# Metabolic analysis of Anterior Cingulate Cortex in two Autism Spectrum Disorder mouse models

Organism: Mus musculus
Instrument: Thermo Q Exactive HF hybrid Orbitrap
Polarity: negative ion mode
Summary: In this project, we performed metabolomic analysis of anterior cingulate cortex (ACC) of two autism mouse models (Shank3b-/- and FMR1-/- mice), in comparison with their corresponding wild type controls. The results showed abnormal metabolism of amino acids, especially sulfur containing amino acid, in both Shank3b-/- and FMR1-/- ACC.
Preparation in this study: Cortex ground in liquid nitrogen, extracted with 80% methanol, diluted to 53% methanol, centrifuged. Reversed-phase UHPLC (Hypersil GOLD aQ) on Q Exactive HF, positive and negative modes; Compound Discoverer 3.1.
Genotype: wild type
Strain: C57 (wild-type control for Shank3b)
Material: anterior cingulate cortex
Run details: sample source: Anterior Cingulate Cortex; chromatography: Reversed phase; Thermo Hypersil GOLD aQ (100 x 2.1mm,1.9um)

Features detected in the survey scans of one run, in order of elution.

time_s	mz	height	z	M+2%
192	536.158	1.1e5	-	-
192	444.034	1.2e6	-	-
192	135.032	4.0e5	1	-
192	383.015	2.5e5	-	-
192	116.905	2.5e5	-	-
192	234.909	1.6e5	-	-
192	385.010	1.6e5	-	-
192	501.950	1.1e5	-	-
193	445.032	5.1e5	-	-
193	366.999	2.7e5	-	-
193	192.912	1.2e5	-	-
193	238.871	1.0e5	-	-
194	392.996	1.5e5	-	-
194	196.903	1.2e5	-	-
195	114.934	7.9e5	-	-
195	266.998	3.0e5	-	-
195	235.911	2.2e5	-	-
195	235.043	1.5e5	-	-
195	234.914	1.4e5	-	-
195	240.871	1.3e5	-	-
195	195.906	3.2e5	-	-
195	266.992	2.4e5	-	-
195	235.906	1.9e5	-	-
195	234.908	1.2e5	-	-
196	164.896	2.7e5	-	-
196	236.040	2.6e5	-	-
196	235.042	1.6e5	-	-
197	159.894	4.3e5	-	-
197	116.905	2.6e5	-	-
197	116.951	2.3e5	-	-
197	116.931	2.2e5	-	-
197	267.158	1.7e5	-	-
198	162.894	6.2e5	-	-
199	236.036	2.0e5	-	-
199	235.038	1.2e5	-	-
199	267.149	1.6e5	-	-
200	116.907	2.2e5	-	-
201	116.951	2.1e5	-	-
202	235.906	2.3e5	-	-
202	116.905	1.9e5	-	-
